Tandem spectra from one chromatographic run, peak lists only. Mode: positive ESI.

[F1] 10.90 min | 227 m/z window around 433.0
-----
m/z 55.0546 intensidad 100
m/z 59.0607 intensidad 7
m/z 82.0726 intensidad 12
m/z 83.0567 intensidad 12
m/z 83.0931 intensidad 27
m/z 91.0595 intensidad 7
m/z 100.0792 intensidad 11
m/z 100.1156 intensidad 86
m/z 111.0442 intensidad 16
m/z 182.1542 intensidad 18
m/z 210.1491 intensidad 23
m/z 227.1756 intensidad 11
m/z 242.1752 intensidad 6
m/z 343.3070 intensidad 10
-----

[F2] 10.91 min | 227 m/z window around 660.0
-----
m/z 55.0546 intensidad 13
m/z 83.0932 intensidad 15
m/z 100.0792 intensidad 6
m/z 100.1156 intensidad 100
m/z 101.1179 intensidad 7
m/z 111.0442 intensidad 13
m/z 128.0708 intensidad 12
m/z 139.0868 intensidad 7
m/z 182.1542 intensidad 49
m/z 183.1576 intensidad 6
m/z 209.1651 intensidad 20
m/z 210.1491 intensidad 30
m/z 566.4280 intensidad 10
m/z 566.9298 intensidad 7
-----

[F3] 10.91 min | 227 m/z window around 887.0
-----
m/z 70.0654 intensidad 11
m/z 86.1035 intensidad 11
m/z 89.0660 intensidad 17
m/z 100.1157 intensidad 36
m/z 128.0709 intensidad 12
m/z 182.1545 intensidad 20
m/z 209.1654 intensidad 44
m/z 210.1494 intensidad 100
m/z 211.1532 intensidad 13
m/z 453.3436 intensidad 14
m/z 679.5126 intensidad 16
m/z 853.6027 intensidad 39
m/z 854.6060 intensidad 21
m/z 875.5848 intensidad 20
-----

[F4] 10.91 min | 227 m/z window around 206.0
-----
m/z 55.0546 intensidad 26
m/z 65.0388 intensidad 15
m/z 67.0544 intensidad 10
m/z 79.0591 intensidad 10
m/z 81.0773 intensidad 11
m/z 83.0931 intensidad 11
m/z 87.0501 intensidad 12
m/z 91.0595 intensidad 22
m/z 95.0536 intensidad 20
m/z 98.9877 intensidad 12
m/z 100.1156 intensidad 100
m/z 115.0544 intensidad 19
m/z 144.0810 intensidad 16
m/z 169.0762 intensidad 29
-----

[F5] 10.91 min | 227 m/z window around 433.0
-----
m/z 55.0546 intensidad 100
m/z 59.0607 intensidad 7
m/z 82.0727 intensidad 12
m/z 83.0568 intensidad 10
m/z 83.0931 intensidad 30
m/z 100.0792 intensidad 11
m/z 100.1156 intensidad 88
m/z 111.0442 intensidad 15
m/z 182.1543 intensidad 19
m/z 210.1491 intensidad 27
m/z 213.1782 intensidad 7
m/z 227.1756 intensidad 12
m/z 228.1598 intensidad 6
m/z 343.3072 intensidad 12
-----

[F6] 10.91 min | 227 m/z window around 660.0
-----
m/z 55.0546 intensidad 12
m/z 83.0931 intensidad 15
m/z 100.0792 intensidad 6
m/z 100.1156 intensidad 100
m/z 101.1178 intensidad 7
m/z 111.0442 intensidad 13
m/z 128.0707 intensidad 11
m/z 139.0868 intensidad 7
m/z 182.1542 intensidad 50
m/z 183.1576 intensidad 6
m/z 209.1651 intensidad 19
m/z 210.1491 intensidad 31
m/z 566.4280 intensidad 14
m/z 566.9296 intensidad 9
-----

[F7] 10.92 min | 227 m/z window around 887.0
-----
m/z 86.1035 intensidad 12
m/z 89.0660 intensidad 18
m/z 100.1157 intensidad 38
m/z 128.0709 intensidad 12
m/z 164.9209 intensidad 12
m/z 182.1545 intensidad 21
m/z 209.1654 intensidad 43
m/z 210.1494 intensidad 100
m/z 211.1530 intensidad 13
m/z 453.3435 intensidad 12
m/z 679.5133 intensidad 13
m/z 853.6027 intensidad 42
m/z 854.6058 intensidad 20
m/z 875.5852 intensidad 19
-----

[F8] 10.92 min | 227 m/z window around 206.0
-----
m/z 53.0390 intensidad 10
m/z 55.0546 intensidad 24
m/z 65.0388 intensidad 13
m/z 79.0591 intensidad 11
m/z 83.0932 intensidad 10
m/z 87.0501 intensidad 13
m/z 89.0448 intensidad 9
m/z 91.0595 intensidad 22
m/z 95.0536 intensidad 18
m/z 98.9877 intensidad 13
m/z 100.1156 intensidad 100
m/z 115.0544 intensidad 17
m/z 144.0811 intensidad 19
m/z 169.0763 intensidad 20
-----

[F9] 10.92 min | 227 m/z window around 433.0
-----
m/z 55.0546 intensidad 100
m/z 59.0607 intensidad 7
m/z 82.0727 intensidad 14
m/z 83.0567 intensidad 12
m/z 83.0931 intensidad 28
m/z 100.0792 intensidad 12
m/z 100.1156 intensidad 86
m/z 111.0442 intensidad 14
m/z 182.1541 intensidad 18
m/z 210.1490 intensidad 27
m/z 213.1782 intensidad 7
m/z 227.1755 intensidad 13
m/z 242.1751 intensidad 8
m/z 343.3069 intensidad 12
-----

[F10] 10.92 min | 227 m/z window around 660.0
-----
m/z 55.0546 intensidad 12
m/z 83.0931 intensidad 15
m/z 100.0792 intensidad 6
m/z 100.1156 intensidad 100
m/z 101.1178 intensidad 7
m/z 111.0442 intensidad 13
m/z 128.0707 intensidad 11
m/z 139.0867 intensidad 7
m/z 182.1542 intensidad 50
m/z 209.1651 intensidad 20
m/z 210.1491 intensidad 31
m/z 226.1916 intensidad 6
m/z 566.4279 intensidad 13
m/z 566.9297 intensidad 9
-----

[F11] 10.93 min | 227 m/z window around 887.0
-----
m/z 70.0654 intensidad 12
m/z 86.1035 intensidad 12
m/z 89.0660 intensidad 18
m/z 100.1157 intensidad 38
m/z 128.0709 intensidad 12
m/z 164.9208 intensidad 12
m/z 182.1544 intensidad 22
m/z 209.1654 intensidad 44
m/z 210.1493 intensidad 100
m/z 211.1531 intensidad 12
m/z 679.5125 intensidad 13
m/z 853.6028 intensidad 36
m/z 854.6055 intensidad 18
m/z 875.5851 intensidad 18
-----

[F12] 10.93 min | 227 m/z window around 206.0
-----
m/z 55.0546 intensidad 23
m/z 65.0388 intensidad 13
m/z 67.0545 intensidad 10
m/z 79.0591 intensidad 10
m/z 81.0774 intensidad 9
m/z 83.0931 intensidad 11
m/z 87.0501 intensidad 11
m/z 91.0595 intensidad 21
m/z 95.0536 intensidad 16
m/z 98.9877 intensidad 15
m/z 100.1156 intensidad 100
m/z 115.0544 intensidad 17
m/z 144.0810 intensidad 21
m/z 169.0762 intensidad 13
-----

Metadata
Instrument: Q Exactive HF-X
Preparation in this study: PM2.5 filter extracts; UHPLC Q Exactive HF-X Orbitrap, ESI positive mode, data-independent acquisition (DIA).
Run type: standard
Method: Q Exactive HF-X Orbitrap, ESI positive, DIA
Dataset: MCOH LC-Orbitrap HRMS ESI+ POC Dataset
